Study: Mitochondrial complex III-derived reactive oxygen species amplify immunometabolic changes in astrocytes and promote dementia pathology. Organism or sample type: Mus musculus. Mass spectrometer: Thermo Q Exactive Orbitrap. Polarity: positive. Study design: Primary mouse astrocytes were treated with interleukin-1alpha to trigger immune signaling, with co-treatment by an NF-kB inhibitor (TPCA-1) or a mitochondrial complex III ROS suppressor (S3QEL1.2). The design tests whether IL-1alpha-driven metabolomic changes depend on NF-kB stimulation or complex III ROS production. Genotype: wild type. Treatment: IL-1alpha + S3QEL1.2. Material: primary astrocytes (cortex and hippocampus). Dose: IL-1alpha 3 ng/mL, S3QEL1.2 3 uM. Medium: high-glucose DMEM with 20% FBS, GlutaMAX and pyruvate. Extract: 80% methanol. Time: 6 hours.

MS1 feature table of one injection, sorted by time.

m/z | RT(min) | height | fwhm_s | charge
98.071 | 8.39 | 6.8e4 | 6 | -
242.062 | 8.39 | 5.9e4 | 15 | -
198.061 | 8.39 | 5.7e4 | 12 | -
139.988 | 8.39 | 3.8e4 | 22 | -
220.043 | 8.39 | 3.5e4 | 9 | -
116.075 | 8.41 | 2.3e5 | 12 | -
241.079 | 8.41 | 7.8e4 | 19 | -
116.076 | 8.41 | 7.4e4 | 8 | -
386.176 | 8.41 | 3.3e4 | 6 | -
81.033 | 8.41 | 3.2e4 | 90 | -
116.066 | 8.43 | 1.5e5 | 16 | -
329.119 | 8.43 | 4.9e4 | 10 | -
406.143 | 8.43 | 3.8e4 | 8 | -
384.161 | 8.43 | 3.8e4 | 6 | -
408.158 | 8.43 | 3.6e4 | 9 | -
308.108 | 8.43 | 3.1e4 | 8 | -
203.139 | 8.45 | 4.0e5 | 16 | 1
145.097 | 8.45 | 4.1e4 | 23 | -
310.124 | 8.45 | 3.8e4 | 6 | -
224.088 | 8.47 | 1.1e5 | 119 | -
240.027 | 8.47 | 8.5e4 | 15 | -
328.159 | 8.47 | 6.9e4 | 11 | -
332.106 | 8.47 | 5.5e4 | 10 | -
202.994 | 8.47 | 5.2e4 | 22 | -
174.013 | 8.47 | 3.7e4 | 19 | -
235.066 | 8.49 | 1.6e5 | 17 | -
253.066 | 8.49 | 1.5e5 | 15 | -
158.092 | 8.49 | 1.1e5 | 14 | -
185.059 | 8.49 | 6.1e4 | 91 | -
257.048 | 8.49 | 5.9e4 | 13 | -
243.095 | 8.49 | 4.4e4 | 13 | -
221.113 | 8.49 | 4.1e4 | 14 | -
348.070 | 8.49 | 3.9e4 | 25 | -
373.082 | 8.49 | 3.8e4 | 10 | -
123.941 | 8.49 | 3.6e4 | 33 | -
255.064 | 8.49 | 3.3e4 | 17 | -
297.068 | 8.49 | 3.2e4 | 10 | -
209.052 | 8.51 | 2.2e5 | 20 | 1
141.066 | 8.51 | 2.1e5 | 21 | -
107.967 | 8.51 | 1.9e5 | 29 | -
294.093 | 8.51 | 1.4e5 | 14 | 1
204.086 | 8.51 | 7.2e4 | 25 | -
192.944 | 8.51 | 4.1e4 | 17 | -
168.025 | 8.54 | 5.7e4 | 20 | -
199.999 | 8.54 | 4.8e4 | 13 | -
139.086 | 8.54 | 4.1e4 | 103 | -
157.974 | 8.54 | 4.1e4 | 17 | -
294.043 | 8.56 | 3.9e4 | 12 | -
148.993 | 8.58 | 9.2e4 | 30 | -
265.051 | 8.58 | 6.8e4 | 22 | -
316.025 | 8.58 | 4.2e4 | 15 | -
258.991 | 8.58 | 3.8e4 | 17 | -
348.038 | 8.58 | 3.3e4 | 18 | -
203.006 | 8.60 | 6.1e4 | 18 | -
275.048 | 8.60 | 5.3e4 | 14 | -
306.028 | 8.60 | 3.4e4 | 18 | -
182.032 | 8.60 | 3.2e4 | 20 | -
206.027 | 8.62 | 3.5e5 | 28 | 1
223.041 | 8.62 | 9.8e4 | 18 | 1
243.983 | 8.62 | 6.2e4 | 15 | -
165.045 | 8.62 | 4.3e4 | 17 | -
222.000 | 8.62 | 3.2e4 | 19 | -
175.022 | 8.62 | 3.1e4 | 22 | -
247.003 | 8.64 | 2.0e5 | 19 | 1
312.111 | 8.64 | 6.6e4 | 15 | -
263.027 | 8.66 | 1.2e5 | 21 | 1
181.014 | 8.66 | 1.1e5 | 8 | -
183.010 | 8.66 | 5.2e4 | 6 | -
244.129 | 8.66 | 3.7e4 | 17 | -
114.558 | 8.66 | 3.3e4 | 26 | -
155.045 | 8.69 | 6.3e4 | 17 | -
196.097 | 8.71 | 7.0e4 | 13 | -
329.006 | 8.71 | 5.9e4 | 18 | -
189.123 | 8.73 | 1.8e5 | 14 | -
128.953 | 8.73 | 1.1e5 | 15 | -
126.091 | 8.73 | 3.2e4 | 118 | -
146.081 | 8.75 | 2.5e5 | 14 | 1
369.213 | 8.75 | 1.2e5 | 14 | 1
162.104 | 8.75 | 1.1e5 | 9 | -
152.082 | 8.75 | 4.4e4 | 17 | -
162.102 | 8.75 | 3.3e4 | 12 | -
172.060 | 8.77 | 5.4e4 | 15 | -
176.164 | 8.77 | 4.0e4 | 5 | -
536.165 | 8.77 | 3.8e4 | 22 | -
226.012 | 8.77 | 3.7e4 | 10 | -
146.092 | 8.77 | 3.3e4 | 12 | -
427.054 | 8.77 | 3.1e4 | 10 | -
182.048 | 8.79 | 4.2e5 | 21 | 1
189.087 | 8.79 | 4.2e5 | 12 | 1
260.196 | 8.79 | 2.5e5 | 12 | 1
134.081 | 8.79 | 1.8e5 | 16 | -
163.109 | 8.79 | 8.5e4 | 9 | -
236.037 | 8.79 | 4.3e4 | 10 | -
368.056 | 8.79 | 4.2e4 | 13 | -
367.046 | 8.79 | 4.0e4 | 10 | -
211.069 | 8.81 | 3.3e5 | 10 | -
184.094 | 8.81 | 5.3e4 | 14 | -
384.080 | 8.81 | 4.1e4 | 6 | -
227.042 | 8.81 | 3.8e4 | 8 | -
357.212 | 8.81 | 3.6e4 | 9 | -
286.044 | 8.81 | 3.3e4 | 12 | -
280.139 | 8.84 | 5.4e4 | 34 | -
287.040 | 8.84 | 3.7e4 | 10 | -
308.047 | 8.84 | 3.1e4 | 26 | -
105.104 | 8.88 | 4.0e5 | 6 | -
109.076 | 8.88 | 4.3e4 | 85 | -
202.122 | 8.88 | 3.7e4 | 10 | -
257.124 | 8.88 | 3.6e4 | 9 | -
160.076 | 8.90 | 3.7e4 | 23 | -
145.050 | 8.90 | 3.1e4 | 20 | -
243.183 | 8.92 | 4.7e5 | 6 | 1
305.098 | 8.92 | 4.2e5 | 20 | 1
221.186 | 8.92 | 3.5e5 | 9 | 1
182.088 | 8.92 | 2.6e5 | 15 | -
182.072 | 8.92 | 2.4e5 | 15 | -
265.058 | 8.92 | 2.3e5 | 26 | -
207.207 | 8.92 | 1.3e5 | 6 | -
444.135 | 8.92 | 7.8e4 | 17 | -
137.060 | 8.92 | 5.7e4 | 19 | -
526.125 | 8.92 | 4.4e4 | 17 | -
648.180 | 8.92 | 4.0e4 | 15 | 1
153.102 | 8.92 | 3.3e4 | 6 | -
118.065 | 8.94 | 3.4e5 | 16 | 1
182.089 | 8.94 | 2.8e5 | 15 | -
304.087 | 8.94 | 2.5e5 | 28 | 1
181.014 | 8.94 | 2.0e5 | 5 | -
184.085 | 8.94 | 1.9e5 | 16 | 1
270.202 | 8.94 | 1.3e5 | 7 | -
183.078 | 8.94 | 1.3e5 | 9 | -
164.070 | 8.94 | 1.3e5 | 19 | -
386.110 | 8.94 | 9.7e4 | 16 | -
188.070 | 8.94 | 9.1e4 | 10 | -
164.067 | 8.94 | 8.6e4 | 138 | -
445.146 | 8.94 | 8.5e4 | 14 | -
264.071 | 8.94 | 7.9e4 | 21 | -
165.058 | 8.94 | 6.7e4 | 7 | -
504.072 | 8.94 | 5.5e4 | 23 | -
139.988 | 8.94 | 4.2e4 | 12 | -
91.054 | 8.94 | 4.2e4 | 14 | -
426.150 | 8.94 | 3.9e4 | 7 | -
200.996 | 8.96 | 3.0e5 | 7 | -
205.097 | 8.96 | 2.2e5 | 5 | -
147.113 | 8.96 | 2.1e5 | 15 | -
148.114 | 8.96 | 2.0e5 | 21 | -
184.073 | 8.96 | 1.4e5 | 6 | -
147.076 | 8.96 | 1.2e5 | 6 | -
222.055 | 8.96 | 1.2e5 | 14 | -
207.081 | 8.96 | 1.2e5 | 21 | -
240.027 | 8.96 | 1.1e5 | 7 | -
197.001 | 8.96 | 1.0e5 | 11 | -
198.087 | 8.96 | 8.1e4 | 7 | -
301.016 | 8.96 | 7.7e4 | 17 | -
220.118 | 8.96 | 7.6e4 | 10 | -
342.043 | 8.96 | 7.6e4 | 28 | -
307.062 | 8.96 | 7.5e4 | 20 | -
286.033 | 8.96 | 6.9e4 | 5 | -
133.032 | 8.96 | 6.3e4 | 11 | -
237.030 | 8.96 | 6.1e4 | 9 | -
348.070 | 8.96 | 5.5e4 | 9 | -
148.060 | 8.96 | 5.3e4 | 7 | -
339.048 | 8.96 | 5.2e4 | 5 | -
199.998 | 8.96 | 5.2e4 | 4 | -
175.001 | 8.96 | 5.0e4 | 6 | -
241.049 | 8.96 | 4.4e4 | 15 | -
505.082 | 8.96 | 4.4e4 | 10 | -
202.994 | 8.96 | 4.2e4 | 10 | -
186.043 | 8.96 | 4.0e4 | 30 | -
791.221 | 8.96 | 3.9e4 | 10 | -
261.144 | 8.98 | 3.7e5 | 14 | 1
566.191 | 8.98 | 2.4e5 | 12 | 1
768.230 | 8.98 | 7.3e4 | 12 | -
324.092 | 8.98 | 4.1e4 | 21 | -
283.126 | 8.98 | 4.1e4 | 9 | -
685.132 | 8.98 | 4.0e4 | 12 | -
302.120 | 8.98 | 3.4e4 | 12 | -
184.045 | 9.00 | 2.6e5 | 83 | -
587.169 | 9.00 | 2.4e5 | 14 | 1
413.083 | 9.00 | 2.0e5 | 10 | 1
482.090 | 9.00 | 1.5e5 | 17 | 1
183.078 | 9.00 | 1.4e5 | 6 | -
121.065 | 9.00 | 8.8e4 | 15 | -
266.109 | 9.00 | 5.6e4 | 16 | -
383.103 | 9.00 | 5.2e4 | 19 | -
412.087 | 9.00 | 5.0e4 | 9 | -
104.136 | 9.00 | 4.7e4 | 11 | -
244.079 | 9.00 | 4.2e4 | 12 | -
198.097 | 9.00 | 3.7e4 | 7 | -
407.075 | 9.00 | 3.1e4 | 9 | -
144.048 | 9.02 | 4.8e5 | 26 | -
217.154 | 9.02 | 2.6e5 | 12 | 1
250.050 | 9.02 | 2.2e5 | 10 | -
391.101 | 9.02 | 2.0e5 | 10 | -
173.092 | 9.02 | 1.7e5 | 11 | -
144.102 | 9.02 | 1.6e5 | 24 | -
260.074 | 9.02 | 1.5e5 | 16 | -
466.117 | 9.02 | 1.3e5 | 20 | 1
564.176 | 9.02 | 1.1e5 | 15 | -
647.177 | 9.02 | 1.1e5 | 14 | -
429.057 | 9.02 | 9.5e4 | 7 | -
206.102 | 9.02 | 7.8e4 | 10 | -
567.184 | 9.02 | 7.6e4 | 15 | -
406.095 | 9.02 | 7.2e4 | 23 | -
295.128 | 9.02 | 6.5e4 | 9 | -
147.117 | 9.02 | 5.6e4 | 17 | -
390.105 | 9.02 | 5.1e4 | 6 | -
610.160 | 9.02 | 5.0e4 | 12 | -
98.071 | 9.02 | 5.0e4 | 7 | -
107.049 | 9.02 | 4.9e4 | 14 | -
204.063 | 9.02 | 4.3e4 | 7 | -
137.065 | 9.02 | 4.2e4 | 46 | -
429.100 | 9.02 | 3.9e4 | 7 | -
307.025 | 9.02 | 3.5e4 | 15 | -
306.085 | 9.02 | 3.3e4 | 25 | -
203.052 | 9.04 | 2.5e5 | 11 | -
285.043 | 9.04 | 2.1e5 | 30 | -
327.079 | 9.04 | 1.2e5 | 26 | -
277.089 | 9.04 | 9.3e4 | 9 | -
244.094 | 9.04 | 7.2e4 | 11 | -
242.018 | 9.04 | 3.4e4 | 9 | -
121.040 | 9.04 | 3.3e4 | 9 | -
236.072 | 9.04 | 3.2e4 | 9 | -
286.053 | 9.06 | 6.8e4 | 26 | -
185.046 | 9.06 | 3.2e4 | 19 | -
112.039 | 9.06 | 3.2e4 | 84 | -
134.060 | 9.08 | 4.2e4 | 24 | -
225.021 | 9.08 | 3.2e4 | 41 | -
161.092 | 9.10 | 6.9e4 | 14 | -
156.102 | 9.10 | 5.2e4 | 20 | -
177.087 | 9.13 | 1.5e5 | 12 | -
181.014 | 9.13 | 1.2e5 | 5 | -
183.010 | 9.13 | 5.5e4 | 5 | -
244.129 | 9.13 | 5.0e4 | 12 | -
361.083 | 9.15 | 1.2e5 | 13 | -
153.066 | 9.15 | 4.4e4 | 52 | -
177.142 | 9.15 | 3.7e4 | 28 | -
152.037 | 9.17 | 5.3e4 | 12 | -
126.102 | 9.17 | 4.2e4 | 17 | -
131.081 | 9.17 | 3.1e4 | 41 | -
210.100 | 9.21 | 1.8e5 | 37 | -
157.061 | 9.21 | 8.4e4 | 14 | -
118.082 | 9.21 | 6.4e4 | 14 | -
357.212 | 9.21 | 5.1e4 | 19 | -
171.090 | 9.21 | 5.1e4 | 14 | -
386.129 | 9.21 | 4.0e4 | 13 | -
223.041 | 9.23 | 4.1e4 | 31 | -
119.083 | 9.23 | 3.9e4 | 43 | -
230.140 | 9.23 | 3.7e4 | 41 | -
157.097 | 9.23 | 3.5e4 | 23 | -
304.050 | 9.26 | 5.9e4 | 16 | -
345.026 | 9.26 | 3.7e4 | 17 | -
219.071 | 9.26 | 3.5e4 | 14 | -
213.063 | 9.28 | 7.5e4 | 12 | -
118.090 | 9.28 | 6.7e4 | 40 | -
118.083 | 9.28 | 5.4e4 | 26 | -
112.076 | 9.28 | 5.0e4 | 40 | -
132.065 | 9.30 | 1.8e5 | 18 | -
282.068 | 9.30 | 1.7e5 | 18 | 1
118.082 | 9.30 | 6.9e4 | 35 | -
100.112 | 9.30 | 4.9e4 | 30 | -
203.102 | 9.30 | 3.3e4 | 21 | -
203.015 | 9.32 | 2.1e5 | 18 | -
194.048 | 9.32 | 7.9e4 | 18 | -
118.090 | 9.32 | 6.2e4 | 25 | -
120.090 | 9.32 | 4.1e4 | 37 | -
363.099 | 9.34 | 3.0e5 | 14 | 1
385.081 | 9.34 | 1.3e5 | 16 | 1
266.078 | 9.34 | 1.0e5 | 21 | -
300.992 | 9.34 | 5.2e4 | 22 | -
387.134 | 9.39 | 2.2e5 | 12 | 1
406.131 | 9.39 | 1.7e5 | 30 | 1
309.041 | 9.39 | 1.7e5 | 16 | -
369.061 | 9.39 | 6.7e4 | 18 | -
221.042 | 9.39 | 4.9e4 | 17 | -
417.114 | 9.39 | 4.6e4 | 10 | -
344.058 | 9.39 | 4.4e4 | 19 | -
409.116 | 9.39 | 4.1e4 | 12 | -
461.076 | 9.39 | 3.9e4 | 16 | -
117.066 | 9.39 | 3.2e4 | 32 | -
287.058 | 9.41 | 3.6e5 | 21 | 1
127.050 | 9.41 | 2.2e5 | 10 | -
267.074 | 9.41 | 9.4e4 | 25 | -
303.032 | 9.41 | 8.0e4 | 25 | -
325.014 | 9.41 | 6.2e4 | 18 | -
204.123 | 9.41 | 5.2e4 | 40 | -
165.113 | 9.41 | 5.2e4 | 65 | -
325.026 | 9.41 | 5.0e4 | 14 | -
485.111 | 9.41 | 4.4e4 | 14 | -
331.023 | 9.41 | 3.7e4 | 16 | -
308.045 | 9.41 | 3.3e4 | 17 | -
329.006 | 9.43 | 5.5e4 | 34 | -
147.076 | 9.45 | 2.9e5 | 18 | -
218.113 | 9.47 | 2.4e5 | 25 | -
128.953 | 9.47 | 1.4e5 | 32 | -
309.129 | 9.47 | 1.1e5 | 6 | -
457.111 | 9.47 | 1.0e5 | 15 | 1
252.107 | 9.47 | 8.9e4 | 8 | -
207.081 | 9.47 | 7.2e4 | 14 | -
263.028 | 9.47 | 6.7e4 | 26 | -
234.096 | 9.47 | 5.3e4 | 13 | -
189.087 | 9.47 | 5.0e4 | 23 | -
282.118 | 9.47 | 4.9e4 | 9 | -
305.134 | 9.47 | 4.5e4 | 8 | -
343.161 | 9.47 | 3.6e4 | 14 | -
364.120 | 9.47 | 3.2e4 | 7 | -
243.108 | 9.47 | 3.2e4 | 18 | -
142.948 | 9.52 | 1.6e5 | 28 | -
247.004 | 9.52 | 1.1e5 | 36 | -
243.983 | 9.52 | 4.2e4 | 20 | -
203.007 | 9.52 | 3.9e4 | 27 | -
106.086 | 9.54 | 4.1e5 | 19 | 1
174.033 | 9.54 | 7.7e4 | 28 | -
164.930 | 9.54 | 5.6e4 | 19 | -
169.058 | 9.54 | 3.5e4 | 14 | -
303.118 | 9.54 | 3.1e4 | 14 | -
285.043 | 9.56 | 2.5e5 | 13 | 1
276.144 | 9.56 | 1.4e5 | 12 | 1
129.066 | 9.56 | 1.4e5 | 17 | -
116.107 | 9.56 | 8.5e4 | 22 | -
225.022 | 9.56 | 5.2e4 | 13 | -
246.181 | 9.56 | 4.1e4 | 13 | -
225.120 | 9.56 | 3.8e4 | 12 | -
247.140 | 9.58 | 3.4e5 | 14 | 1
240.095 | 9.58 | 1.6e5 | 22 | -
174.087 | 9.58 | 6.0e4 | 15 | -
183.043 | 9.58 | 5.6e4 | 10 | -
260.171 | 9.58 | 4.6e4 | 14 | -
786.163 | 9.58 | 3.5e4 | 11 | -
134.117 | 9.58 | 3.3e4 | 25 | -
195.122 | 9.58 | 3.1e4 | 42 | -
233.063 | 9.60 | 3.5e5 | 13 | -
393.117 | 9.60 | 1.2e5 | 10 | -
204.009 | 9.60 | 4.7e4 | 8 | -
164.092 | 9.60 | 4.1e4 | 16 | -
783.570 | 9.60 | 3.7e4 | 15 | -
183.974 | 9.62 | 5.2e4 | 37 | -
149.027 | 9.62 | 5.2e4 | 11 | -
368.085 | 9.62 | 3.5e4 | 9 | -
209.052 | 9.62 | 3.5e4 | 14 | -
163.053 | 9.64 | 9.8e4 | 31 | -
322.999 | 9.64 | 6.3e4 | 14 | -
495.075 | 9.64 | 5.6e4 | 7 | -
80.948 | 9.64 | 4.9e4 | 13 | -
393.297 | 9.64 | 4.2e4 | 26 | -
158.081 | 9.64 | 3.8e4 | 43 | -
279.047 | 9.64 | 3.6e4 | 9 | -
401.214 | 9.64 | 3.5e4 | 13 | -
193.095 | 9.64 | 3.4e4 | 14 | -
811.602 | 9.64 | 3.1e4 | 42 | -
307.026 | 9.66 | 4.5e5 | 9 | -
407.075 | 9.66 | 2.0e5 | 9 | 1
250.051 | 9.66 | 2.0e5 | 14 | -
273.107 | 9.66 | 1.9e5 | 16 | 1
301.016 | 9.66 | 1.4e5 | 14 | -
198.089 | 9.66 | 1.3e5 | 10 | -
307.062 | 9.66 | 1.1e5 | 10 | -
443.124 | 9.66 | 8.5e4 | 12 | -
216.066 | 9.66 | 8.5e4 | 16 | -
193.064 | 9.66 | 7.9e4 | 10 | -
261.121 | 9.66 | 7.8e4 | 11 | -
239.139 | 9.66 | 6.3e4 | 33 | -
223.553 | 9.66 | 5.1e4 | 6 | -
282.040 | 9.66 | 5.1e4 | 10 | -
406.079 | 9.66 | 5.0e4 | 7 | -
294.070 | 9.66 | 4.7e4 | 7 | -
365.105 | 9.66 | 4.6e4 | 7 | -
231.145 | 9.66 | 3.9e4 | 11 | -
241.227 | 9.66 | 3.0e4 | 41 | -
390.105 | 9.68 | 4.6e5 | 9 | -
175.119 | 9.68 | 4.3e5 | 30 | 1
147.113 | 9.68 | 3.4e5 | 13 | -
304.087 | 9.68 | 2.7e5 | 13 | 1
212.568 | 9.68 | 1.6e5 | 11 | -
293.071 | 9.68 | 1.5e5 | 9 | 2
383.115 | 9.68 | 1.5e5 | 10 | -
323.082 | 9.68 | 1.3e5 | 14 | 1
342.043 | 9.68 | 1.3e5 | 15 | 1
280.043 | 9.68 | 1.1e5 | 11 | -
219.026 | 9.68 | 1.1e5 | 10 | -
306.029 | 9.68 | 1.1e5 | 9 | -
782.566 | 9.68 | 8.9e4 | 15 | -
344.134 | 9.68 | 7.1e4 | 12 | -
419.079 | 9.68 | 6.5e4 | 7 | -
354.128 | 9.68 | 6.2e4 | 10 | -
194.084 | 9.68 | 6.1e4 | 29 | -
279.101 | 9.68 | 6.0e4 | 7 | -
210.079 | 9.68 | 6.0e4 | 7 | -
369.224 | 9.68 | 6.0e4 | 8 | -
214.091 | 9.68 | 5.5e4 | 21 | -
231.582 | 9.68 | 5.3e4 | 7 | -
323.011 | 9.68 | 4.0e4 | 14 | -
350.101 | 9.68 | 4.0e4 | 6 | -
188.091 | 9.68 | 4.0e4 | 40 | -
145.049 | 9.68 | 3.9e4 | 11 | -
732.552 | 9.68 | 3.9e4 | 29 | -
302.070 | 9.68 | 3.9e4 | 7 | -
215.046 | 9.68 | 3.7e4 | 7 | -
166.107 | 9.68 | 3.6e4 | 40 | -
145.097 | 9.68 | 3.5e4 | 38 | -
813.682 | 9.68 | 3.3e4 | 18 | -
756.549 | 9.68 | 3.1e4 | 9 | -
